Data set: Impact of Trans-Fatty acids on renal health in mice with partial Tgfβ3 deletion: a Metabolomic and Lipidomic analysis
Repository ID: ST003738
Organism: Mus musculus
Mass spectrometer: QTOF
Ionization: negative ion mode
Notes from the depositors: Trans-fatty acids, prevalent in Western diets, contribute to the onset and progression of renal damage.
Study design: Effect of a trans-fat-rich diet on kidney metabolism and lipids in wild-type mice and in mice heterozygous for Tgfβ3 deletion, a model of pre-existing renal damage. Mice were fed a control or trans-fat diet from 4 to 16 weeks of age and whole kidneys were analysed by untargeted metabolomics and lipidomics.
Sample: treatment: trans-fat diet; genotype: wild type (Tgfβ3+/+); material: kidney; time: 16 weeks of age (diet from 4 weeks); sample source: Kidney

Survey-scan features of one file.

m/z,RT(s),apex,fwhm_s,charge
966.101,976,2.6e3,17,-
783.429,976,2.6e3,20,-
913.578,976,2.2e3,25,-
806.426,976,1.4e3,46,-
762.370,977,3.5e3,22,1
796.398,977,1.9e3,17,1
777.473,977,1.4e3,17,-
890.593,977,1.3e3,16,-
769.451,977,1.1e3,16,-
99.945,977,1.0e3,22,-
765.370,977,1.0e3,20,-
1152.761,978,1.8e3,12,1
739.496,978,1.4e3,21,-
787.591,978,1.1e3,17,-
773.401,980,3.1e3,22,-
281.007,980,2.4e3,27,-
768.448,980,1.9e3,22,-
914.580,980,1.2e3,24,-
774.398,981,3.1e3,22,1
826.640,981,2.7e3,14,-
764.367,981,2.4e3,24,-
758.418,981,1.9e3,24,-
911.533,982,1.7e3,8,-
128.932,982,1.1e3,21,-
978.514,983,1.7e3,56,-
904.507,983,1.4e3,30,-
874.579,984,2.1e3,30,1
967.555,984,1.7e3,74,-
905.497,984,1.4e3,19,-
937.524,984,1.3e3,22,-
1056.447,984,1.2e3,16,-
355.987,984,1.1e3,7,-
239.904,984,1.0e3,62,-
921.477,985,2.4e3,20,1
988.462,985,2.1e3,17,1
987.457,986,1.4e3,21,-
928.526,986,1.3e3,16,-
780.559,987,3.0e3,21,-
859.590,987,2.6e3,42,-
979.512,987,1.2e3,28,-
782.567,987,1.2e3,28,-
872.564,987,1.0e3,23,-
1175.775,988,3.0e3,12,1
755.077,988,2.0e3,423,-
911.525,988,2.0e3,16,-
795.556,988,1.6e3,32,1
923.489,988,1.1e3,16,1
952.518,988,9.8e2,11,-
938.488,989,1.7e3,16,-
926.570,989,1.4e3,50,-
1002.708,989,1.4e3,11,1
888.605,989,1.0e3,10,-
966.101,990,2.5e3,26,-
946.588,990,2.3e3,18,1
781.562,990,1.5e3,17,-
762.542,990,1.3e3,33,1
890.582,990,1.2e3,26,-
850.563,990,1.2e3,35,-
862.531,990,1.1e3,17,-
925.594,990,1.0e3,30,-
662.572,992,2.2e3,14,1
860.583,992,1.7e3,11,-
730.573,992,1.7e3,39,-
936.526,992,1.6e3,43,-
161.894,992,1.1e3,101,-
761.491,993,1.2e3,12,-
341.109,993,1.1e3,94,-
846.666,994,2.9e3,14,1
937.479,994,1.5e3,25,-
955.512,994,1.2e3,16,-
872.477,994,1.2e3,24,-
948.494,994,1.0e3,16,-
858.525,995,1.9e3,30,-
880.509,995,1.5e3,17,-
852.655,995,1.2e3,24,-
966.468,995,9.7e2,15,-
990.708,996,3.3e3,15,1
1032.450,996,1.2e3,15,-
129.937,996,1.1e3,27,-
123.005,996,9.9e2,16,-
924.590,997,2.0e3,40,-
889.477,997,1.1e3,22,1
871.468,997,9.9e2,14,-
964.462,998,2.1e3,19,1
963.458,998,1.5e3,17,-
927.500,998,1.2e3,17,-
859.528,998,1.2e3,32,-
162.839,998,1.0e3,21,-
820.545,999,2.2e3,22,-
948.591,999,2.0e3,43,-
954.509,999,1.7e3,19,-
842.619,999,1.4e3,79,-
881.497,999,1.3e3,18,-
150.010,1001,1.1e3,13,-
729.473,1002,1.4e3,20,-
740.368,1002,1.1e3,9,-
845.549,1002,1.0e3,31,-
949.593,1003,1.2e3,48,-
208.983,1004,1.2e3,9,-
738.368,1005,1.3e3,13,-
844.649,1006,2.3e3,13,1
748.397,1006,2.2e3,16,1
99.945,1006,1.3e3,30,-
144.943,1006,1.0e3,19,-
791.386,1007,1.7e3,28,-
798.646,1007,1.4e3,11,-
860.584,1007,1.1e3,21,-
874.602,1008,2.8e3,15,1
794.463,1009,3.4e3,20,1
751.494,1009,1.5e3,19,-
221.975,1010,1.4e3,10,-
986.713,1010,1.3e3,8,-
1032.719,1011,2.6e3,12,1
810.444,1012,1.3e3,22,-
792.384,1013,1.1e3,21,-
812.385,1014,2.1e3,15,1
818.463,1014,1.6e3,13,-
786.432,1014,1.3e3,22,-
978.537,1014,1.3e3,47,-
822.414,1015,3.6e3,17,1
803.489,1015,2.3e3,17,1
932.598,1015,2.2e3,47,1
876.677,1015,1.4e3,11,1
980.533,1015,1.0e3,41,-
888.467,1015,1.0e3,26,-
965.616,1015,1.0e3,29,-
832.442,1016,3.3e3,15,1
765.513,1016,1.9e3,24,-
737.490,1016,1.6e3,10,-
1024.660,1016,1.2e3,13,-
239.904,1016,1.0e3,29,-
809.445,1017,3.5e3,24,-
777.489,1017,1.6e3,17,1
688.587,1017,1.3e3,15,-
930.584,1017,1.1e3,16,-
901.597,1018,3.2e3,38,1
800.558,1018,1.8e3,28,-
1010.551,1018,1.3e3,48,-
831.093,1018,1.2e3,62,-
968.578,1019,2.0e3,34,1
791.551,1019,1.1e3,12,-
805.637,1019,1.0e3,29,-
887.562,1019,1.0e3,25,-
226.967,1019,9.9e2,24,-
966.101,1020,2.4e3,18,-
93.035,1020,1.1e3,7,-
341.109,1020,1.1e3,13,-
801.561,1021,1.1e3,22,-
885.555,1021,1.0e3,35,-
897.631,1022,3.6e3,30,-
1022.175,1022,1.7e3,204,-
974.567,1022,1.4e3,38,-
979.541,1022,1.0e3,23,-
975.572,1023,1.4e3,30,1
164.895,1023,1.0e3,52,-
129.936,1023,9.8e2,11,-
772.581,1024,1.4e3,33,-
236.950,1024,1.4e3,170,-
969.101,1024,1.3e3,118,-
754.076,1025,2.9e3,391,-
898.632,1025,2.0e3,34,-
1009.552,1025,1.6e3,34,-
1039.152,1025,1.4e3,112,-
818.068,1025,1.1e3,69,-
1037.157,1026,2.2e3,184,-
967.103,1026,1.6e3,119,-
680.057,1027,3.5e3,421,-
329.029,1027,1.4e3,71,-
1044.119,1027,1.1e3,161,-
221.975,1027,1.1e3,9,-
770.569,1028,3.4e3,28,1
702.544,1028,2.9e3,19,1
968.102,1029,1.8e3,118,-
1198.804,1029,1.2e3,9,1
740.084,1029,1.1e3,111,-
666.067,1029,9.7e2,113,-
330.953,1031,1.3e3,16,-
884.613,1031,9.9e2,49,-
444.019,1032,1.1e3,58,-
341.109,1032,1.0e3,13,-
817.636,1034,3.4e3,32,1
883.624,1034,2.4e3,49,-
1069.635,1034,1.2e3,8,1
790.548,1035,2.5e3,17,-
741.511,1036,1.7e3,17,-
727.493,1036,1.1e3,13,-
729.490,1037,3.6e3,16,1
760.435,1037,2.5e3,19,1
378.080,1037,1.1e3,14,-
218.884,1037,1.0e3,10,-
770.464,1038,2.5e3,16,1
1084.712,1038,1.3e3,12,-
126.936,1038,1.2e3,64,-
966.100,1039,2.3e3,24,-
922.488,1039,1.7e3,18,1
685.562,1039,1.2e3,28,-
768.383,1039,1.1e3,18,-
1036.156,1040,2.6e3,195,-
921.483,1040,1.3e3,21,-
1023.175,1041,1.6e3,194,-
142.897,1041,1.3e3,166,-
890.116,1041,9.8e2,37,-
224.965,1042,2.1e3,172,-
847.654,1042,1.6e3,31,-
961.606,1043,1.0e3,15,-
912.535,1044,1.4e3,16,1
255.942,1046,1.2e3,44,-
814.581,1046,1.1e3,13,-
746.045,1046,1.0e3,6,-
366.907,1046,1.0e3,7,-
960.603,1047,1.5e3,20,-
430.008,1047,1.5e3,54,-
198.892,1047,1.0e3,50,-
386.983,1048,1.2e3,51,-
816.398,1048,1.0e3,6,-
892.087,1049,1.3e3,115,-
449.972,1049,1.2e3,44,-
923.647,1050,2.2e3,42,-
820.064,1050,1.0e3,40,-
875.685,1051,3.3e3,27,1
201.896,1051,1.2e3,242,-
1029.123,1051,1.2e3,55,-
894.083,1051,1.1e3,52,-
465.920,1051,1.0e3,24,-
1038.154,1052,1.9e3,210,-
681.578,1053,2.0e3,16,1
523.989,1053,1.0e3,15,-
281.008,1054,3.1e3,82,-
521.992,1054,1.6e3,55,-
330.954,1054,1.3e3,15,-
618.583,1054,1.3e3,8,-
371.004,1054,1.1e3,37,-
954.106,1054,1.0e3,21,-
1030.117,1054,9.8e2,29,-
1026.129,1055,1.5e3,58,1
654.560,1055,1.4e3,13,-
596.010,1055,1.4e3,49,-
1102.140,1055,1.1e3,31,1
952.108,1055,1.1e3,47,-
194.989,1055,1.0e3,25,-
1100.145,1055,1.0e3,35,-
732.576,1055,9.8e2,13,-
824.549,1055,9.7e2,68,-
355.029,1056,3.4e3,48,1
753.477,1056,3.1e3,12,1
447.976,1057,2.6e3,51,1
1040.128,1057,2.2e3,75,-
255.010,1057,1.7e3,53,-
670.030,1057,1.5e3,61,-
744.049,1057,1.4e3,50,-
844.682,1058,2.0e3,9,1
1028.123,1058,1.6e3,52,-
139.891,1058,1.1e3,9,-
296.991,1058,1.0e3,56,-
328.956,1059,2.5e3,49,1
890.689,1059,1.8e3,11,1
796.553,1059,1.6e3,24,-
1024.170,1059,1.3e3,207,1
672.027,1059,1.1e3,32,-
829.505,1059,1.1e3,8,-
815.564,1059,1.1e3,12,-
848.430,1060,2.5e3,9,1
858.458,1060,1.7e3,11,-
1043.121,1060,1.7e3,62,-
814.570,1060,1.2e3,6,-
840.400,1060,1.2e3,8,-
684.614,1061,2.5e3,12,1
1041.126,1061,1.9e3,78,-
838.401,1061,1.7e3,10,-
924.648,1061,1.6e3,38,-
782.369,1064,1.5e3,13,-
68.996,1064,1.2e3,17,-
803.430,1065,2.8e3,23,-
1042.121,1065,2.2e3,181,-
780.372,1065,1.4e3,13,-
737.592,1065,9.7e2,22,-
767.529,1066,2.7e3,22,1
218.884,1067,1.1e3,14,-
1180.792,1067,1.1e3,9,1
876.623,1068,2.8e3,18,1
846.560,1068,1.4e3,36,-
804.433,1068,1.3e3,16,-
798.431,1068,1.2e3,25,-
392.976,1068,1.2e3,51,-
121.030,1068,9.8e2,20,-
225.007,1068,9.7e2,11,-
327.184,1069,1.3e3,159,-
911.390,1069,1.1e3,12,-
239.904,1069,1.0e3,54,-
707.594,1070,1.5e3,20,-
129.937,1070,1.2e3,55,-
772.540,1070,1.2e3,21,-
791.526,1071,3.0e3,14,1
790.530,1071,2.3e3,24,-
689.537,1071,1.7e3,13,-
680.575,1071,1.2e3,17,-
93.035,1071,1.1e3,6,-
753.506,1072,2.4e3,18,1
797.482,1072,2.1e3,20,-
777.510,1072,1.9e3,14,1
848.509,1072,1.4e3,13,1
397.227,1072,1.2e3,636,-
935.389,1072,1.1e3,11,-
494.969,1072,1.0e3,18,-
832.463,1072,1.0e3,8,-
679.507,1072,1.0e3,9,-
814.476,1072,9.7e2,18,-
793.614,1073,2.2e3,44,-
844.663,1074,3.2e3,31,1
353.202,1074,2.2e3,1063,-
808.461,1074,1.2e3,15,-
812.458,1075,2.8e3,21,1
807.511,1075,1.5e3,18,-
299.027,1075,1.3e3,46,-
822.484,1075,1.2e3,9,-
149.908,1075,1.1e3,30,-
110.978,1076,1.6e3,23,-
838.478,1077,1.1e3,12,-
710.630,1078,1.3e3,22,1
780.584,1079,2.1e3,50,1
99.945,1079,1.4e3,58,-
92.902,1080,1.1e3,21,-
874.697,1081,3.0e3,13,-
1053.149,1081,2.2e3,188,1
803.575,1081,1.3e3,31,-
842.668,1081,1.2e3,11,-
1035.614,1081,9.7e2,13,-
278.987,1081,9.7e2,13,-
867.630,1082,2.5e3,48,1
199.900,1083,2.5e3,350,-
977.587,1083,2.3e3,27,1
755.577,1083,1.5e3,28,-
863.685,1083,1.2e3,32,-
1019.743,1084,3.1e3,12,-
967.632,1084,2.4e3,28,1
161.894,1084,1.2e3,34,-
1044.573,1084,1.0e3,20,-
771.638,1085,1.5e3,26,1
999.571,1085,1.3e3,29,-
962.604,1085,1.3e3,36,1
821.629,1085,1.0e3,25,-
1020.746,1087,1.0e3,12,-
202.929,1088,1.2e3,278,-
754.575,1089,2.8e3,25,-
976.584,1089,2.5e3,26,-
188.934,1090,1.0e3,20,-
892.088,1090,1.0e3,149,-
772.583,1091,1.5e3,27,-
974.619,1093,1.6e3,18,1
872.682,1094,1.8e3,13,1
118.943,1094,1.0e3,11,-
166.866,1095,1.6e3,420,-
208.984,1095,1.0e3,54,-
117.934,1095,9.6e2,7,-
826.678,1096,1.1e3,10,-
766.401,1097,1.4e3,14,-
194.989,1097,1.0e3,29,-
776.428,1098,2.2e3,12,1
777.523,1098,1.5e3,10,-
768.399,1098,1.3e3,14,-
1030.116,1098,9.7e2,51,-
90.998,1100,9.7e2,27,-
884.633,1100,9.7e2,50,-
355.988,1102,1.3e3,206,-
836.473,1103,3.3e3,14,1
816.416,1103,3.3e3,14,1
807.520,1103,2.3e3,13,-
243.890,1103,1.4e3,326,-
818.629,1104,1.3e3,70,-
149.907,1106,1.4e3,28,-
837.551,1106,1.2e3,33,-
110.979,1107,1.3e3,26,-
822.494,1107,1.2e3,10,-
620.598,1107,1.0e3,12,-
698.630,1107,1.0e3,12,-
126.936,1107,1.0e3,16,-
750.543,1107,9.9e2,17,-
755.492,1108,3.5e3,10,1
683.594,1108,1.8e3,12,1
656.574,1109,1.4e3,11,-
1029.123,1110,1.0e3,118,-
1111.175,1111,2.0e3,185,-
363.928,1111,1.0e3,17,-
840.418,1113,1.4e3,10,-
860.473,1113,1.2e3,11,-
874.135,1113,9.9e2,139,-
850.445,1114,1.9e3,11,1
371.004,1114,1.3e3,241,-
1110.174,1115,2.2e3,168,-
681.058,1115,2.1e3,277,-
213.916,1115,1.1e3,67,-
1028.124,1118,1.5e3,160,-
1002.597,1120,1.9e3,56,-
96.939,1120,1.1e3,56,-
170.871,1121,1.2e3,43,-
236.951,1121,1.1e3,11,-
158.939,1121,1.1e3,114,-
924.672,1122,1.2e3,10,-
926.665,1123,3.1e3,62,-
793.541,1123,1.0e3,9,-
